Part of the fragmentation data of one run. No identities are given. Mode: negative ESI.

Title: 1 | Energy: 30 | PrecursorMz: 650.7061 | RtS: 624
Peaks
138.9199/832
150.1684/750
167.1877/775
175.0048/873
314.6877/1000
572.6057/838
624.8762/921

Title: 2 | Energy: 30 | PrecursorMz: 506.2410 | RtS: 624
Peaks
86.1201/827
88.9713/827
151.0494/774
176.9063/720
203.2118/784
219.1622/984
243.1254/839
308.6820/1000
319.7362/933
326.2837/855

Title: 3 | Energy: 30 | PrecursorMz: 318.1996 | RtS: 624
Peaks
80.8271/705
94.4953/710
101.6733/626
130.8219/753
141.7016/810
169.3216/788
173.4841/1000
173.4909/947
204.6497/644
209.2990/736

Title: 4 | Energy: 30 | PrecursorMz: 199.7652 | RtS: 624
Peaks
95.0540/890
147.1322/914
158.8732/948
182.1889/1000

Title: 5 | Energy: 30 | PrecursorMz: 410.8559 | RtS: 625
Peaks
84.9509/823
179.0231/871
269.7419/820
272.0450/1000

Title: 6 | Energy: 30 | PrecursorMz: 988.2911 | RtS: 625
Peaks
92.0395/741
118.9049/750
392.6929/767
414.8531/916
533.4867/943
578.7503/877
626.9597/936
777.0128/1000
874.6985/854
875.9659/958

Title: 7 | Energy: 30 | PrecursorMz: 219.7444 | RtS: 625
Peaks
194.0425/952
194.1079/903
206.0158/1000
216.8132/952

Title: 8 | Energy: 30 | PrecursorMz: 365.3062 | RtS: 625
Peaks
83.8975/905
131.9224/991
248.7879/926
254.2554/964
341.7234/1000

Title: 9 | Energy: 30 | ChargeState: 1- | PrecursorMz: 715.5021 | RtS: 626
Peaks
140.0110/40
245.1285/33
254.0380/32
255.2328/276
256.2365/377
257.2390/212
258.2412/61
277.2172/627
278.2204/1000
279.2226/585
280.2261/176
309.2788/31
700.3137/31
715.4999/44

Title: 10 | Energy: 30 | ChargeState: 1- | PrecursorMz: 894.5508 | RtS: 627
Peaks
112.9853/1000
279.2326/90

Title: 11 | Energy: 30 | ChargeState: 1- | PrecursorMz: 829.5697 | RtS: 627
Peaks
279.2328/751
280.2362/1000
281.2391/546
282.2420/143
506.3145/35
769.5485/107

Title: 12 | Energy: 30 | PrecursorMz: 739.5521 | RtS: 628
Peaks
140.0117/34
277.2177/139
278.2211/103
279.2331/1000
280.2361/759
281.2481/62
282.2516/48

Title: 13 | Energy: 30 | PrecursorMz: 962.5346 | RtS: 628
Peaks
112.9854/1000
120.9263/38
199.0774/38
225.0440/46
279.2327/48
390.8770/46
534.9419/46
598.4401/48

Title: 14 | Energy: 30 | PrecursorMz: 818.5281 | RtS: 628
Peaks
279.2327/1000
280.2365/142
281.2390/67
504.3097/32
766.5402/48

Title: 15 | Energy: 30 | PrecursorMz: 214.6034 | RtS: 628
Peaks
169.1522/113
171.1692/113
173.4896/1000

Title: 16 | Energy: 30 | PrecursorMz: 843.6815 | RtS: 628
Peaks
112.9855/276
148.8062/209
148.8151/409
148.8249/384
148.8338/1000
148.8433/511
148.8515/424
148.8616/235
148.8695/228
346.6925/201
365.1290/205
458.8203/246
609.4900/196
695.9417/216

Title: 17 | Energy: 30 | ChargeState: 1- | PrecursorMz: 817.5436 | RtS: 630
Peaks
148.8324/60
168.0429/30
279.2328/1000
280.2362/657
767.5406/70

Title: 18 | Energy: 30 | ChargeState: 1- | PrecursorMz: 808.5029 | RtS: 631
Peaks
140.0115/64
277.2172/248
278.2198/150
279.2328/1000
280.2360/973
281.2379/312
282.2521/120
283.2638/117
482.9077/65
700.6424/67
740.5097/127

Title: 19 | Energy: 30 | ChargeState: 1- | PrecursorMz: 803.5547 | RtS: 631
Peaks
207.2416/113
253.2177/143
254.2208/200
255.2337/403
256.2372/423
257.2398/164
277.2176/806
278.2202/1000
279.2241/404
280.2373/281
281.2401/305
595.8705/105
596.8055/122
743.5369/206

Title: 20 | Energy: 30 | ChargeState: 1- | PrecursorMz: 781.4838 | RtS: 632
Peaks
91.0298/57
124.9196/68
140.0112/72
255.2325/339
256.2357/287
277.2170/1000
278.2203/832
349.2506/63
405.9285/65
657.2452/77
713.4957/122

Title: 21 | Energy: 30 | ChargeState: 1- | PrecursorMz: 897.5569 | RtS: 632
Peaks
77.9147/137
112.9854/1000
114.9897/228
116.0350/157
148.1276/122
234.7705/122
382.2777/126
473.3085/133

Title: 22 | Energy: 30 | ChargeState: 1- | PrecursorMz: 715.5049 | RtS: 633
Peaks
145.0618/68
205.2097/65
216.2718/64
255.2327/227
256.2364/286
257.2391/161
258.2423/63
277.2172/541
278.2207/1000
279.2224/591
280.2263/172
309.2798/97
323.0410/57
519.4803/70

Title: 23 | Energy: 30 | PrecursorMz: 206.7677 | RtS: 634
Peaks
96.5712/255
104.8957/240
148.8029/262
148.8130/284
148.8225/623
148.8331/1000
148.8434/552
148.8526/427
148.8630/219
162.5485/226
173.4859/849
192.9945/234

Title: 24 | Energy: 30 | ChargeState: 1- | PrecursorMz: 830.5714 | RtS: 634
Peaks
168.0425/38
278.2206/31
279.2330/661
280.2364/1000
281.2390/748
282.2416/281
283.2445/53
506.3166/37
507.3192/33
770.5521/87

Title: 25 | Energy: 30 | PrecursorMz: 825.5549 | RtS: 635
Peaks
90.1110/44
137.9374/45
224.0692/49
255.2335/53
269.2123/50
277.2172/642
278.2203/358
279.2327/1000
280.2359/404
406.6942/49
505.3153/54
566.7467/50
689.6143/46
765.5275/130

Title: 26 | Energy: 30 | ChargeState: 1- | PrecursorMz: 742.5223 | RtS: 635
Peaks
101.0242/183
105.8885/117
110.1346/111
126.8886/111
213.9114/142
279.2338/1000
280.2367/795
281.2387/455
281.2514/156
282.2424/355

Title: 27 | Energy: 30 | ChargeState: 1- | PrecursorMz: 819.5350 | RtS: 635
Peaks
117.8860/40
127.9231/34
277.2164/43
279.2328/1000
280.2362/701
283.2724/40
581.8201/41
599.3535/40
767.5440/103

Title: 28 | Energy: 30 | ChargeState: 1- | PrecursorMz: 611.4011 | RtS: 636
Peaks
168.0180/15
208.2163/15
301.3731/15
395.3890/283
408.6866/16
611.3984/1000

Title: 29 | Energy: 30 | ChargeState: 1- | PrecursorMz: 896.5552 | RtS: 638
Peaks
112.9854/1000
113.9886/84
114.9897/35
279.2329/48
280.2359/32

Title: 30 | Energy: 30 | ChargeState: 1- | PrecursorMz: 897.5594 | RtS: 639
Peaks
112.9855/1000
113.9885/153
114.9895/195
148.8129/249
148.8207/324
148.8298/543
148.8393/383
148.8481/256
148.8567/166
279.2322/136
672.5839/128
838.0786/128
882.9246/172
895.9030/130

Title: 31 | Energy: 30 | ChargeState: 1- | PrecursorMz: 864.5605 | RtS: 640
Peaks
223.0010/87
241.0112/273
242.0148/113
243.0158/113
272.1143/82
279.2327/285
280.2364/288
281.2401/93
283.2636/185
284.2673/261
342.0645/82
407.8076/123
645.2800/88
864.5566/1000

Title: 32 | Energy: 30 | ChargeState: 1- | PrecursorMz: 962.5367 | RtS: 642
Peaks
112.9854/1000
279.2322/55

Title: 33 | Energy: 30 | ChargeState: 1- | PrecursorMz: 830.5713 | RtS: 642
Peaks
214.0067/32
277.2170/40
278.2206/73
279.2333/669
280.2362/1000
281.2390/694
282.2407/270
283.2435/40
315.7813/36
407.3974/34
506.3172/48
718.5678/34
761.5197/35
770.5524/101

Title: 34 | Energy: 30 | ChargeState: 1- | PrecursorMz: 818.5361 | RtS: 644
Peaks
277.2174/62
279.2327/1000
280.2363/164
281.2390/32
504.3090/45
766.5422/38

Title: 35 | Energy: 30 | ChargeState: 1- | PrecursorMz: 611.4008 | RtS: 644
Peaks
148.8133/34
148.8229/51
148.8321/118
148.8418/78
148.8502/48
148.8599/36
188.9604/24
240.8474/25
272.9980/28
395.3890/226
574.7688/31
611.3981/1000

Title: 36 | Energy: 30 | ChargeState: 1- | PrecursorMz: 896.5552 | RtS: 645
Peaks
87.0795/31
112.9854/1000
113.9884/86
114.9893/52
218.2414/31
279.2336/33
280.2361/36
650.0873/31

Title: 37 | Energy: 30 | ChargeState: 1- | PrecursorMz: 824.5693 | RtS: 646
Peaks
168.0432/42
253.0925/36
255.2330/45
277.2171/709
279.2328/1000
280.2360/280
281.2484/62
301.2174/36
367.2316/31
538.3316/31
555.9156/33

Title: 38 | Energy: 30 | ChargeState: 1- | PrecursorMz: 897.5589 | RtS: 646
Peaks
112.9854/1000
113.9884/201
114.9895/167
116.0352/192
148.8112/230
148.8182/329
148.8250/378
148.8322/920
148.8399/408
148.8460/260
148.8535/307
151.0465/156
251.0775/184
583.5327/174

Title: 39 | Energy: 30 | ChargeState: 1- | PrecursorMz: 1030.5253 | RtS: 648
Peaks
112.9854/1000
235.9220/43
243.0676/44
308.8420/51
329.0647/47
607.3174/54
899.4980/60

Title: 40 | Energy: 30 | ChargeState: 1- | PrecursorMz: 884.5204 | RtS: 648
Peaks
102.9566/1000
143.1677/74
148.8107/115
148.8189/162
148.8286/275
148.8390/289
148.8483/203
148.8570/150
182.9064/73
238.1171/79
279.2330/211
491.6716/80
662.1760/76
705.0729/77

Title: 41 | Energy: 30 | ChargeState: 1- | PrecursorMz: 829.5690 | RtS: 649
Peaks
277.2171/39
278.2205/53
279.2330/732
280.2362/1000
281.2388/528
282.2405/134
506.3121/41
769.5473/100

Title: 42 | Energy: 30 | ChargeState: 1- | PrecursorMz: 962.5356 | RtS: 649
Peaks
112.9854/1000
180.9723/41
279.2331/50

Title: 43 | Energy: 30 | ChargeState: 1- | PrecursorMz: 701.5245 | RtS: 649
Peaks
78.9588/193
140.0116/1000
241.2172/50
279.2327/122
280.2355/118
701.5240/841

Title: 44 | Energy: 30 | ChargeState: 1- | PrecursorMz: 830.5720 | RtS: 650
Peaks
112.9853/83
148.8123/91
148.8189/147
148.8252/118
148.8326/413
148.8399/144
148.8466/147
148.8535/112
278.2214/130
279.2332/714
280.2363/1000
281.2378/581
282.2419/208
770.5545/91

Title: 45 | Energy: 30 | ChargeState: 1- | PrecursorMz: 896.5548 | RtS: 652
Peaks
103.1244/59
112.9854/1000
113.9887/104
114.9895/104
117.8597/58
236.9939/54
242.0592/58
295.6783/59
411.3294/57
585.7454/57
613.2793/58
745.2603/65
839.9552/71

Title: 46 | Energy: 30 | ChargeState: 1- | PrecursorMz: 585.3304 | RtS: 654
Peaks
159.0846/1000

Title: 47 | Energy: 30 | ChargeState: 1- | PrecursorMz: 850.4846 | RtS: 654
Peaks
255.2329/297
279.2328/1000
452.2775/70
714.5079/278

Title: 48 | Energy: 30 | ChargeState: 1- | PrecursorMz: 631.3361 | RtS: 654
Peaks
159.0845/1000

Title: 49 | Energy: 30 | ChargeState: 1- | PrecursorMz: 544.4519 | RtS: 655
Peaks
211.2535/1000
337.3636/906
430.2799/881
514.9164/834

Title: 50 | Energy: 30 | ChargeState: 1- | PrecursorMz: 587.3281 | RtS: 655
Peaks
159.0846/1000
160.0879/109
161.0814/179
161.0886/32

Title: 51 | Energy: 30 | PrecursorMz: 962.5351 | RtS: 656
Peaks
97.0655/98
112.9855/1000
133.8865/85
147.1046/88
161.0759/86
179.1528/91
279.2338/106
346.4077/87
420.9715/86
454.9937/97
517.1360/101

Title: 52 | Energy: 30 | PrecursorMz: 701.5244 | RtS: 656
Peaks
78.9588/210
140.0116/1000
279.2329/59
280.2357/33
701.5237/956

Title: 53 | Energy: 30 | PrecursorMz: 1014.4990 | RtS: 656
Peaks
142.1549/766
239.9762/847
574.5209/1000
870.8499/805

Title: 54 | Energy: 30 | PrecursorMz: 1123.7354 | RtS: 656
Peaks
90.8595/819
119.8930/829
130.0766/898
162.2036/939
259.8362/881
297.9797/1000
419.1841/820
544.0917/911
787.4601/896
1055.4463/958
1094.6613/944

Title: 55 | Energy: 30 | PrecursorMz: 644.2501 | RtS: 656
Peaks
81.0436/544
128.8305/506
172.9338/604
248.9331/670
276.0406/532
277.2724/478
331.0997/614
409.7670/1000
441.9690/571
508.6582/580

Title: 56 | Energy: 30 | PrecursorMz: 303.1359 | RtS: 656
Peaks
86.8378/204
110.4076/215
110.9671/196
151.3517/258
170.4512/212
173.4827/792
173.4921/1000
175.3809/222
215.3959/288

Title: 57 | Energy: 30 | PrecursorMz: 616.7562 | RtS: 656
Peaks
90.8687/464
121.8829/470
150.1059/505
157.8137/492
168.0621/505
195.1938/436
234.1891/464
317.3065/525
570.5099/1000

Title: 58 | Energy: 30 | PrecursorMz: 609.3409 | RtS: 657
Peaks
148.8093/412
148.8173/435
148.8249/529
148.8330/1000
148.8412/481
148.8488/287
148.8571/322
148.8644/225
269.2490/383
299.7133/201
351.1309/227
507.1986/214
515.0549/233
535.3237/208

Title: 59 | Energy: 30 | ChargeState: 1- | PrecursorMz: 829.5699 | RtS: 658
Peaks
279.2330/779
280.2363/1000
281.2387/502
282.2393/119
505.3139/43
769.5460/101

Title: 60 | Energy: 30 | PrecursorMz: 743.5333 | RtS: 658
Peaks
140.0116/46
279.2330/659
280.2363/1000
281.2392/443
281.2496/169
282.2537/482
283.2548/349
284.2576/125
743.5337/53

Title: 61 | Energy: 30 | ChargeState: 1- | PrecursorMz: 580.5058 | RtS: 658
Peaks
171.1024/163
277.2170/151
278.2205/147
281.2485/359
282.2520/375
283.2642/1000
284.2677/872
295.2276/778
296.2313/867
297.2433/349
298.2466/433
313.2377/184
314.2422/198
534.4897/172

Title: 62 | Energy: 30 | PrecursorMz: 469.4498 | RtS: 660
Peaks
94.8883/201
130.8973/183
144.9851/188
148.8139/325
148.8218/593
148.8311/1000
148.8406/628
148.8495/601
148.8582/347
320.6731/182
347.0321/203

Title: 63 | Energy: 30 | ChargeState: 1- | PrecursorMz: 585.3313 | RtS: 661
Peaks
159.0845/1000

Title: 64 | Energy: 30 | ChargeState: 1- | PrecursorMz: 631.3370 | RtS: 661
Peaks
159.0845/1000

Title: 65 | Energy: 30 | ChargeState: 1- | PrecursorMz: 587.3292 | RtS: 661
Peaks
159.0845/1000
160.0842/70
160.0881/90
161.0814/185
161.0886/42

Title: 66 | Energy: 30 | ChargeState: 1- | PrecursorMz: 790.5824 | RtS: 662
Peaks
78.9588/100
168.0429/509
169.0466/46
277.2177/47
279.2331/34
729.5535/64
730.5586/1000

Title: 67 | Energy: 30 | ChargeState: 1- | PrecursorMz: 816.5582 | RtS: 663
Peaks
112.9854/968
168.0435/43
267.2321/47
268.2366/75
277.2172/138
278.2218/81
279.2329/1000
280.2367/105
504.3072/41
581.7486/41
688.5480/183
743.6817/42
756.5504/40
766.5381/47

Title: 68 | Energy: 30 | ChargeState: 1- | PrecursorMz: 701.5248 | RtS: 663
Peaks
78.9588/192
84.0167/31
140.0116/1000
279.2337/62
280.2347/46
406.4347/41
448.4240/31
701.5234/914

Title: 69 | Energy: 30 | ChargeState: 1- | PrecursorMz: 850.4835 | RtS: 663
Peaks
87.9782/35
101.1208/39
139.1416/37
174.8310/41
202.0165/39
222.0721/34
255.2329/302
279.2327/1000
280.2375/44
281.2469/47
406.1061/50
714.5084/304
781.9133/44

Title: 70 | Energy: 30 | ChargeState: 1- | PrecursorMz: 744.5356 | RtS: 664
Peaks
148.8169/120
148.8260/214
148.8359/256
148.8449/163
148.8540/85
279.2329/774
280.2361/1000
281.2360/759
281.2510/211
282.2384/132
282.2514/500
283.2559/398
284.2571/143
536.5047/157

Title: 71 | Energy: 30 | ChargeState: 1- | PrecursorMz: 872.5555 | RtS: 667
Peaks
112.9854/1000
113.9889/69
114.9897/63
217.0584/34
253.9787/34
279.2325/160
284.9040/37
294.8589/35
307.7080/34
406.4941/39
554.7917/35
563.4730/35
639.4213/37
851.8291/36

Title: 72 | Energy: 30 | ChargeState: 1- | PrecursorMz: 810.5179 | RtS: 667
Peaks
277.2172/226
278.2207/149
279.2333/1000
280.2357/821
281.2374/176
281.2485/321
282.2518/483
283.2563/81
284.2681/75
353.0073/63
456.3029/57
480.3038/66
565.7635/61
742.5302/271

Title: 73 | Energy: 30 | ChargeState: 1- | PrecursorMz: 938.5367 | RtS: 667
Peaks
112.9854/1000
174.8059/48
619.3104/47
927.7254/50

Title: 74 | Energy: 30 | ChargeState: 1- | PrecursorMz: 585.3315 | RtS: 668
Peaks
159.0845/1000

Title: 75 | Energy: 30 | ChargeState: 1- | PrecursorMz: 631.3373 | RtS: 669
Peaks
159.0845/1000

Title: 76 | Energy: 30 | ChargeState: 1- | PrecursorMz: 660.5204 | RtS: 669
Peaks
78.9589/101
103.9922/20
140.0116/360
345.0175/23
487.2504/22
660.5162/1000

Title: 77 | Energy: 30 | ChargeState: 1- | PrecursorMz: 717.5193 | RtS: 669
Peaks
132.9445/35
209.0910/37
239.8292/36
255.2334/254
256.2364/316
257.2393/207
258.2423/58
279.2327/555
280.2362/1000
281.2391/608
282.2413/193
291.0502/40
297.1896/39
351.2728/38

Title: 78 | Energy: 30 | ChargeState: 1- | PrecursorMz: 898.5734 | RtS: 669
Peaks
89.8931/32
112.9854/1000
113.9885/52
114.9896/46
148.8200/64
148.8301/126
148.8405/96
148.8506/72
157.0850/37
275.0930/32
299.8473/32
348.7062/31
394.4588/41
719.1417/36

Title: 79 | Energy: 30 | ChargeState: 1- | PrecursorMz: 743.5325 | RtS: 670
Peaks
140.0115/68
255.2334/53
277.2173/257
278.2205/368
279.2340/784
280.2366/1000
281.2393/463
281.2504/192
282.2535/494
283.2527/289
284.2549/42
284.2713/107
285.2708/78
743.5348/63

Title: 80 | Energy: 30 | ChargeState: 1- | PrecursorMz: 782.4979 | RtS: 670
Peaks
255.2328/312
279.2327/1000
452.2788/48
714.5070/94

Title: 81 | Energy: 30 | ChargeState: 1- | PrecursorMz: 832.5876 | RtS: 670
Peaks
123.8689/44
143.1870/43
143.9237/45
247.9481/43
279.2326/713
280.2361/1000
281.2386/448
281.2499/271
282.2536/847
283.2547/685
284.2575/271
406.4557/62
428.1935/43
772.5648/225

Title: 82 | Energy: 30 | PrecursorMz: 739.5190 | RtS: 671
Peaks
140.0114/57
196.0378/31
277.2171/173
278.2207/113
279.2329/1000
280.2362/708
281.2485/62
282.2521/42
687.5463/38

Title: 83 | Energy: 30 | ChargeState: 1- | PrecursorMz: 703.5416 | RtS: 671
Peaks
78.9588/181
140.0116/852
241.2170/63
242.2200/47
281.2479/131
282.2523/123
703.5392/1000

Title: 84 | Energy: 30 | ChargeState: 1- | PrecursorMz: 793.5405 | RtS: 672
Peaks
78.9228/46
81.0514/38
111.8475/36
143.8421/35
168.0423/56
207.1268/34
240.8569/36
255.2328/517
256.2361/288
279.2327/1000
280.2362/589
449.6736/46
481.3134/43
743.5442/131

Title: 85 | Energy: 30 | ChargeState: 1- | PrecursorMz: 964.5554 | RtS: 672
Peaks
112.9854/1000
122.0376/36
174.9746/39
253.0108/36
281.2481/44
292.3177/33
385.8916/40
406.7167/39
805.6614/40

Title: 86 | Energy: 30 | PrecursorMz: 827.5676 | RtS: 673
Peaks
277.2173/45
279.2328/1000
280.2362/698
281.2492/43
505.3130/36
767.5425/86

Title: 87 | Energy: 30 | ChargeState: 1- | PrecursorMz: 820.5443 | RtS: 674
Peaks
168.0427/50
279.2328/1000
280.2362/155
281.2487/936
282.2523/156
283.2554/47
506.3217/32
768.5573/100

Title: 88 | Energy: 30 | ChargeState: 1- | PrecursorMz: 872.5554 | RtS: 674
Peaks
89.0240/83
112.9854/1000
113.9887/65
203.9747/42
279.2326/100
323.3094/36
374.4375/40
407.0522/60
407.0804/50
479.3013/36
549.2985/44
626.8865/43
667.3820/36
667.9498/39

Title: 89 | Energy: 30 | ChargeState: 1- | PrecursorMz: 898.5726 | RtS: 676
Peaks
112.9854/1000
113.9888/93
114.9897/71
279.2332/50
623.3674/32

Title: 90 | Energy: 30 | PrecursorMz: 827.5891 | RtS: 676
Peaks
277.2171/33
279.2328/1000
280.2361/644
281.2480/40
767.5419/76

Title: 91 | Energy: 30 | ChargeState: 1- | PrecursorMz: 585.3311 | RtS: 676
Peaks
159.0845/1000
161.0638/32

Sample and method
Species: Helicoverpa armigera
MS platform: Thermo Fusion Tribrid Orbitrap
Sample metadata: time: early response (0.5-6 h); method: negative mode; material: whole larvae; medium: artificial diet; treatment: artificial diet (control); sample source: Early
Data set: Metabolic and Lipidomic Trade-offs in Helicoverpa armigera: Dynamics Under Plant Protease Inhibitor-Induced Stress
